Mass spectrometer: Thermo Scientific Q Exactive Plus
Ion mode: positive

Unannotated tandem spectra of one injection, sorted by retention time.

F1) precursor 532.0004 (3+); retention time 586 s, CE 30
124.081 = 15, 131.070 = 9, 133.086 = 100, 155.099 = 11, 175.097 = 6, 177.112 = 48, 199.125 = 18, 207.639 = 9, 221.139 = 33, 229.652 = 12, 243.152 = 14, 251.665 = 8, 265.165 = 9, 273.677 = 5

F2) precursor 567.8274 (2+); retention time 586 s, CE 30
80.055 = 7, 87.044 = 39, 89.060 = 100, 102.068 = 5, 103.039 = 43, 131.070 = 9, 133.086 = 61, 147.066 = 6, 177.112 = 25, 199.125 = 8, 205.107 = 8, 219.087 = 9, 221.138 = 11, 229.652 = 5

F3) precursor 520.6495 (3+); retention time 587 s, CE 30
117.091 = 4, 124.081 = 18, 131.070 = 7, 133.086 = 100, 134.089 = 5, 146.094 = 10, 155.099 = 19, 164.104 = 7, 168.107 = 5, 177.112 = 55, 199.125 = 24, 221.139 = 24, 243.152 = 7, 283.175 = 6

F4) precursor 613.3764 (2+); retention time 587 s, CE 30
87.044 = 23, 89.060 = 100, 102.068 = 8, 117.091 = 7, 131.070 = 6, 133.086 = 72, 177.112 = 26, 205.107 = 13, 221.139 = 13, 229.652 = 9, 251.665 = 8, 590.867 = 14, 604.865 = 16, 613.379 = 37

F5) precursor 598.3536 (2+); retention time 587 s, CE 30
87.044 = 70, 89.060 = 100, 103.039 = 82, 117.091 = 9, 131.071 = 13, 133.086 = 66, 147.065 = 16, 177.112 = 24, 191.092 = 10, 205.107 = 17, 243.649 = 10, 575.842 = 10, 580.836 = 26, 598.354 = 90

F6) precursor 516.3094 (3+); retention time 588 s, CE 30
124.081 = 13, 129.055 = 8, 131.070 = 14, 133.086 = 100, 146.094 = 7, 147.065 = 6, 155.099 = 11, 175.097 = 8, 177.112 = 44, 199.125 = 18, 221.139 = 25, 229.652 = 6, 243.151 = 13, 265.165 = 9

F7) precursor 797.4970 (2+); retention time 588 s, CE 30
117.091 = 8, 124.081 = 6, 131.070 = 10, 133.086 = 100, 175.097 = 5, 177.112 = 37, 221.139 = 15, 229.652 = 8, 251.665 = 10, 273.678 = 7, 788.986 = 31, 789.486 = 27, 789.990 = 7, 797.499 = 70

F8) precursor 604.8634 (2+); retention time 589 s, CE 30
87.044 = 24, 89.060 = 100, 102.067 = 5, 117.054 = 5, 117.091 = 7, 131.070 = 6, 133.086 = 71, 177.112 = 24, 199.125 = 7, 205.107 = 10, 221.138 = 15, 229.652 = 6, 243.151 = 6, 251.664 = 5

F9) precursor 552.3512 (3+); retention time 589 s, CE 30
124.081 = 15, 133.086 = 100, 155.099 = 11, 177.112 = 51, 199.125 = 19, 207.639 = 8, 221.139 = 33, 229.652 = 11, 243.152 = 14, 251.665 = 12, 273.678 = 9, 541.002 = 9, 546.676 = 12, 547.010 = 8

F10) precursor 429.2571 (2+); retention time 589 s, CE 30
73.029 = 100, 87.044 = 5, 89.060 = 32, 117.055 = 3, 133.086 = 19, 177.112 = 6, 199.125 = 3, 205.107 = 4, 221.138 = 3, 384.235 = 12, 384.737 = 4, 392.749 = 6, 429.255 = 4, 840.480 = 4

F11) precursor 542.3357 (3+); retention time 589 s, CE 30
124.081 = 11, 129.055 = 10, 131.070 = 14, 133.086 = 100, 146.094 = 8, 147.065 = 12, 175.096 = 10, 177.112 = 45, 199.125 = 16, 221.139 = 23, 229.652 = 9, 243.152 = 11, 524.981 = 8, 530.658 = 10

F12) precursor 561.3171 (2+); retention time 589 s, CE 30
80.055 = 7, 87.044 = 69, 89.060 = 100, 103.039 = 52, 103.076 = 8, 117.091 = 6, 131.070 = 10, 133.086 = 62, 147.066 = 6, 175.096 = 6, 177.112 = 25, 221.138 = 9, 538.803 = 6, 561.313 = 20

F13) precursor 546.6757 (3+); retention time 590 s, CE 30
124.081 = 9, 131.070 = 8, 133.086 = 100, 146.094 = 6, 155.099 = 10, 177.112 = 50, 199.125 = 19, 207.639 = 8, 221.139 = 34, 229.652 = 12, 243.152 = 15, 251.665 = 8, 265.165 = 10, 797.499 = 7

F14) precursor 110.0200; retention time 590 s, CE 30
97.422 = 100, 97.429 = 51

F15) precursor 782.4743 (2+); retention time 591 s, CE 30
117.091 = 8, 131.070 = 15, 133.086 = 93, 147.065 = 9, 175.096 = 8, 177.112 = 37, 193.050 = 11, 221.138 = 12, 229.652 = 7, 237.076 = 17, 258.655 = 6, 773.962 = 29, 774.461 = 23, 782.475 = 100

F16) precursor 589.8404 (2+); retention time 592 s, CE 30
87.044 = 48, 89.060 = 100, 102.068 = 6, 103.039 = 47, 103.075 = 6, 117.091 = 7, 131.070 = 11, 133.086 = 70, 147.065 = 6, 177.112 = 26, 205.107 = 8, 219.086 = 8, 221.138 = 12, 243.151 = 6

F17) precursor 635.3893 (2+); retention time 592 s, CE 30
89.060 = 100, 102.067 = 8, 117.091 = 6, 131.070 = 7, 133.086 = 70, 177.112 = 28, 205.107 = 11, 221.139 = 11, 229.652 = 7, 251.664 = 7, 265.663 = 7, 612.880 = 11, 626.877 = 16, 635.391 = 43

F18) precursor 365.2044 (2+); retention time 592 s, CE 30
88.023 = 10, 89.060 = 42, 110.036 = 100, 110.538 = 10, 133.086 = 14, 193.050 = 17, 195.123 = 13, 229.107 = 19, 237.076 = 12, 251.120 = 52, 281.102 = 27, 325.129 = 32, 348.178 = 17, 369.155 = 21

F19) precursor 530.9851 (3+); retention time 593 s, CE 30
117.091 = 7, 124.081 = 14, 129.055 = 8, 131.070 = 15, 133.086 = 100, 146.094 = 7, 155.099 = 13, 175.097 = 9, 177.112 = 48, 199.125 = 18, 221.139 = 29, 229.652 = 8, 243.151 = 12, 265.165 = 8

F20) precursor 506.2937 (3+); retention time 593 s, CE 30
109.057 = 9, 124.081 = 14, 129.054 = 9, 131.070 = 22, 133.086 = 100, 147.065 = 12, 155.099 = 12, 175.096 = 12, 177.112 = 49, 199.125 = 16, 221.139 = 25, 228.128 = 8, 235.118 = 10, 243.151 = 9

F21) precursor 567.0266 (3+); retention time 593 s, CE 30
124.081 = 14, 133.086 = 100, 155.099 = 12, 177.112 = 44, 199.125 = 15, 207.639 = 8, 221.139 = 31, 229.652 = 12, 243.151 = 11, 251.665 = 12, 265.165 = 8, 273.678 = 10, 555.677 = 10, 561.352 = 12

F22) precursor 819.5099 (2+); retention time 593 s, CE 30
117.091 = 9, 124.081 = 6, 131.070 = 9, 133.086 = 100, 155.099 = 6, 177.112 = 37, 221.139 = 12, 229.652 = 8, 243.151 = 5, 251.665 = 9, 810.999 = 25, 811.499 = 25, 811.999 = 8, 819.511 = 70

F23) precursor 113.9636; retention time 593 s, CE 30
67.779 = 20, 67.783 = 100, 97.424 = 60, 102.011 = 13, 111.775 = 14

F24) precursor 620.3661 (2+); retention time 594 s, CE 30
87.044 = 47, 89.060 = 72, 103.039 = 62, 131.070 = 12, 133.086 = 53, 147.065 = 15, 177.112 = 19, 205.107 = 11, 243.650 = 12, 265.662 = 9, 602.849 = 20, 603.352 = 10, 611.854 = 9, 620.367 = 100

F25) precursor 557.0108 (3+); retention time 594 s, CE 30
124.081 = 11, 129.054 = 9, 131.070 = 16, 133.086 = 100, 147.065 = 11, 175.096 = 9, 177.112 = 49, 199.125 = 18, 221.138 = 25, 229.652 = 10, 243.152 = 9, 251.665 = 9, 545.332 = 11, 545.666 = 10

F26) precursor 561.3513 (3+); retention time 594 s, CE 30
124.081 = 13, 131.070 = 7, 133.086 = 100, 155.099 = 10, 177.112 = 49, 199.125 = 20, 207.639 = 7, 221.139 = 32, 229.652 = 13, 243.151 = 13, 251.665 = 8, 265.165 = 8, 273.678 = 7, 819.509 = 8

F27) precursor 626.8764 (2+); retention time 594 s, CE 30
87.044 = 21, 89.060 = 100, 117.055 = 6, 117.091 = 9, 131.070 = 6, 133.086 = 79, 177.112 = 32, 199.126 = 9, 205.107 = 16, 207.639 = 7, 221.139 = 19, 229.652 = 8, 243.152 = 10, 251.665 = 6

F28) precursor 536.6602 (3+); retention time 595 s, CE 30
117.091 = 7, 124.081 = 12, 131.070 = 13, 133.086 = 100, 146.094 = 7, 147.065 = 7, 155.099 = 10, 175.097 = 7, 177.112 = 50, 199.125 = 17, 221.139 = 26, 229.652 = 9, 236.642 = 7, 243.152 = 10

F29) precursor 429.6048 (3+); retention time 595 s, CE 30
89.060 = 100, 102.068 = 16, 117.055 = 7, 124.081 = 9, 133.086 = 81, 146.094 = 6, 155.099 = 6, 177.112 = 38, 199.125 = 15, 205.108 = 11, 221.139 = 22, 243.151 = 6, 243.652 = 7, 408.925 = 6

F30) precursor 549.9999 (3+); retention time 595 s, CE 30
117.091 = 6, 124.081 = 20, 131.070 = 7, 133.086 = 100, 146.094 = 11, 155.099 = 18, 164.105 = 8, 168.107 = 5, 175.097 = 5, 177.112 = 62, 199.125 = 28, 221.139 = 28, 243.152 = 9, 283.175 = 7

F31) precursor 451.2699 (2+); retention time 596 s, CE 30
73.029 = 100, 80.055 = 3, 87.044 = 5, 89.060 = 31, 133.086 = 17, 177.112 = 7, 205.107 = 5, 221.138 = 4, 406.249 = 12, 406.750 = 4, 414.763 = 8, 415.263 = 4, 428.759 = 4, 451.270 = 10

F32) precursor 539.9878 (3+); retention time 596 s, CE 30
117.091 = 8, 124.081 = 14, 129.055 = 20, 131.070 = 18, 133.086 = 100, 146.094 = 9, 153.083 = 9, 155.099 = 12, 175.097 = 15, 177.112 = 51, 199.125 = 23, 221.139 = 25, 243.152 = 10, 265.165 = 7

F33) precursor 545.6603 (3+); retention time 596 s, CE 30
117.091 = 14, 124.081 = 13, 129.055 = 9, 131.070 = 14, 133.086 = 100, 146.094 = 9, 155.099 = 11, 175.097 = 10, 177.112 = 49, 199.125 = 19, 221.139 = 29, 243.152 = 12, 265.165 = 10, 529.360 = 8

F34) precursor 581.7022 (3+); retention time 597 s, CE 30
124.081 = 14, 133.086 = 100, 155.099 = 11, 177.112 = 47, 199.125 = 17, 207.639 = 9, 221.139 = 31, 229.652 = 12, 243.152 = 15, 251.665 = 12, 265.165 = 9, 570.353 = 11, 576.029 = 13, 576.362 = 9

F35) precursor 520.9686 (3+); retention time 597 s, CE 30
124.081 = 17, 129.055 = 13, 131.070 = 19, 133.086 = 100, 146.094 = 11, 147.065 = 14, 155.099 = 10, 175.096 = 12, 177.112 = 50, 191.092 = 12, 199.125 = 17, 221.139 = 24, 235.118 = 10, 265.071 = 11

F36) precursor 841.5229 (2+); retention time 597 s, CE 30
117.091 = 10, 131.070 = 10, 133.086 = 100, 175.096 = 6, 177.112 = 40, 221.139 = 17, 229.652 = 10, 251.666 = 8, 273.677 = 10, 295.693 = 7, 833.010 = 42, 833.512 = 39, 834.015 = 8, 841.524 = 94

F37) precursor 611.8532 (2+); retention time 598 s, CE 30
87.044 = 49, 89.060 = 100, 103.039 = 57, 103.075 = 6, 117.091 = 8, 131.070 = 12, 133.086 = 77, 147.065 = 7, 175.097 = 6, 177.112 = 25, 205.107 = 8, 219.087 = 7, 221.139 = 13, 243.152 = 6

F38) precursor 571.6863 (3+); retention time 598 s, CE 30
124.081 = 14, 129.055 = 10, 131.070 = 14, 133.086 = 100, 147.065 = 13, 175.097 = 9, 177.112 = 49, 199.125 = 15, 221.138 = 24, 229.652 = 10, 243.152 = 10, 251.665 = 9, 560.007 = 14, 560.342 = 11

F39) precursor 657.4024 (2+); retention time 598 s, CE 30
102.067 = 12, 117.091 = 12, 133.086 = 100, 177.112 = 32, 205.107 = 17, 221.138 = 14, 229.652 = 8, 243.650 = 9, 251.665 = 10, 265.662 = 10, 634.894 = 18, 648.891 = 22, 649.394 = 12, 657.404 = 76

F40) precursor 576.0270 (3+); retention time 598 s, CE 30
124.081 = 13, 131.070 = 8, 133.086 = 100, 146.094 = 7, 155.099 = 10, 177.112 = 51, 199.125 = 20, 207.639 = 7, 221.139 = 31, 229.652 = 14, 243.152 = 14, 251.665 = 12, 265.165 = 9, 273.678 = 7

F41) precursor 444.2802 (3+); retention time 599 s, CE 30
102.068 = 17, 124.081 = 10, 133.086 = 100, 146.094 = 7, 155.099 = 12, 177.112 = 48, 199.125 = 14, 205.107 = 13, 221.139 = 32, 229.652 = 9, 243.151 = 11, 265.164 = 8, 283.175 = 7, 423.598 = 8

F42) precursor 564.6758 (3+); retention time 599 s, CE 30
117.091 = 6, 124.081 = 19, 131.070 = 7, 133.086 = 100, 134.089 = 5, 146.094 = 11, 155.099 = 20, 164.104 = 6, 175.096 = 6, 177.112 = 59, 199.125 = 26, 221.139 = 27, 243.152 = 9, 283.175 = 7

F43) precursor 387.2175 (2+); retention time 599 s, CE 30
88.023 = 13, 89.060 = 40, 110.036 = 100, 133.086 = 13, 193.049 = 18, 237.076 = 11, 251.120 = 11, 273.133 = 43, 273.635 = 11, 281.102 = 21, 295.146 = 11, 325.128 = 17, 369.154 = 16, 370.194 = 12

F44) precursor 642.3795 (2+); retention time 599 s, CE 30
89.060 = 76, 103.039 = 63, 117.055 = 6, 131.071 = 11, 133.086 = 53, 147.065 = 13, 177.112 = 19, 191.092 = 6, 205.107 = 11, 243.650 = 8, 624.861 = 11, 625.363 = 7, 633.870 = 8, 642.380 = 100

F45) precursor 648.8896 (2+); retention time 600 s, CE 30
102.067 = 9, 117.091 = 13, 131.070 = 8, 133.086 = 100, 177.112 = 40, 199.125 = 11, 205.107 = 20, 207.639 = 7, 221.138 = 23, 229.652 = 11, 243.151 = 12, 243.650 = 10, 251.665 = 11, 265.662 = 8

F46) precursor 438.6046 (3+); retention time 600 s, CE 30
102.068 = 18, 117.091 = 7, 124.081 = 13, 131.070 = 6, 133.086 = 100, 134.089 = 6, 146.094 = 8, 155.099 = 12, 177.112 = 50, 199.125 = 20, 205.107 = 10, 221.138 = 28, 243.151 = 10, 283.175 = 6

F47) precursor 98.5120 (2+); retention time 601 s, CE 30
55.055 = 15, 57.935 = 10, 70.066 = 14, 71.050 = 9, 72.938 = 17, 74.692 = 6, 79.055 = 28, 81.070 = 100, 87.004 = 23, 90.948 = 8, 113.964 = 19, 131.974 = 11, 135.994 = 7, 193.329 = 7

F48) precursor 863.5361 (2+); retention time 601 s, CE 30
131.070 = 7, 133.086 = 90, 177.112 = 31, 207.639 = 6, 221.139 = 13, 229.652 = 10, 243.152 = 8, 251.665 = 9, 273.678 = 9, 283.175 = 6, 855.025 = 41, 855.525 = 45, 856.029 = 5, 863.538 = 100

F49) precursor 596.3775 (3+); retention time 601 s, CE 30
124.081 = 12, 133.086 = 100, 177.112 = 47, 199.125 = 16, 221.139 = 28, 229.652 = 15, 243.152 = 13, 251.665 = 12, 265.165 = 9, 273.678 = 9, 585.027 = 9, 590.703 = 18, 591.038 = 13, 596.377 = 9

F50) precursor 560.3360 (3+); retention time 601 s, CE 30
117.091 = 8, 124.081 = 12, 129.054 = 8, 131.070 = 15, 133.086 = 100, 146.094 = 9, 147.065 = 6, 155.099 = 12, 175.097 = 9, 177.112 = 51, 199.125 = 22, 221.139 = 36, 243.151 = 15, 265.164 = 8

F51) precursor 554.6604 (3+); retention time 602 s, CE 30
117.091 = 7, 124.081 = 22, 129.055 = 9, 131.070 = 14, 133.086 = 100, 146.094 = 13, 155.099 = 15, 168.107 = 7, 175.097 = 9, 177.112 = 53, 199.125 = 18, 221.139 = 28, 243.152 = 7, 283.176 = 6

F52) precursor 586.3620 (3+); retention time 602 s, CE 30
124.081 = 12, 129.055 = 9, 131.070 = 16, 133.086 = 100, 147.065 = 13, 175.097 = 11, 177.112 = 52, 199.125 = 15, 221.139 = 21, 229.652 = 11, 251.665 = 9, 574.684 = 15, 575.017 = 12, 586.364 = 12

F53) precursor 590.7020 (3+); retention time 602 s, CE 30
124.081 = 12, 131.070 = 8, 133.086 = 100, 155.099 = 8, 177.112 = 49, 199.125 = 18, 207.639 = 7, 221.139 = 28, 229.652 = 14, 243.152 = 13, 251.665 = 9, 265.165 = 8, 283.175 = 7, 343.165 = 9

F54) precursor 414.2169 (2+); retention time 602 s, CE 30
67.811 = 6, 73.029 = 8, 87.044 = 12, 88.023 = 6, 89.060 = 70, 110.036 = 15, 133.086 = 42, 149.023 = 38, 151.075 = 8, 177.112 = 15, 193.049 = 76, 194.053 = 8, 237.076 = 100, 238.079 = 12

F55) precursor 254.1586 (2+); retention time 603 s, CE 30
57.070 = 47, 58.996 = 58, 60.081 = 18, 67.813 = 20, 71.086 = 26, 85.029 = 100, 86.990 = 77, 105.000 = 59, 162.113 = 14, 288.180 = 11, 316.213 = 23, 330.228 = 34, 386.290 = 64, 387.293 = 13

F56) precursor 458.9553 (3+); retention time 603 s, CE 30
102.067 = 15, 124.081 = 10, 131.070 = 8, 133.086 = 100, 155.099 = 9, 177.112 = 49, 199.125 = 18, 205.107 = 13, 221.138 = 26, 229.652 = 9, 237.076 = 10, 243.151 = 11, 265.165 = 9, 438.273 = 11

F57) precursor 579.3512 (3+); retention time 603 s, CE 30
124.081 = 22, 131.070 = 7, 133.086 = 100, 146.094 = 10, 155.099 = 21, 164.104 = 7, 168.107 = 6, 175.096 = 5, 177.112 = 65, 199.125 = 31, 221.139 = 32, 243.152 = 9, 265.165 = 5, 283.175 = 7

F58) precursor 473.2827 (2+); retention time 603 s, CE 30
73.029 = 100, 74.032 = 3, 80.055 = 3, 87.044 = 7, 89.060 = 34, 117.055 = 3, 133.086 = 21, 177.112 = 8, 205.107 = 5, 221.139 = 4, 428.261 = 7, 428.764 = 3, 436.775 = 8, 473.283 = 12

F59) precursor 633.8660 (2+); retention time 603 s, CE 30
89.060 = 100, 102.068 = 5, 103.039 = 67, 117.054 = 8, 117.091 = 9, 131.070 = 11, 133.086 = 75, 147.065 = 6, 175.097 = 6, 177.112 = 31, 205.108 = 11, 219.086 = 6, 221.138 = 14, 229.652 = 6

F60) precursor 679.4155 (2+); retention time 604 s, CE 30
102.068 = 10, 117.091 = 9, 131.070 = 8, 133.086 = 100, 177.112 = 36, 205.107 = 19, 221.138 = 13, 229.652 = 11, 243.649 = 10, 251.664 = 8, 656.906 = 13, 670.904 = 21, 671.405 = 9, 679.417 = 89
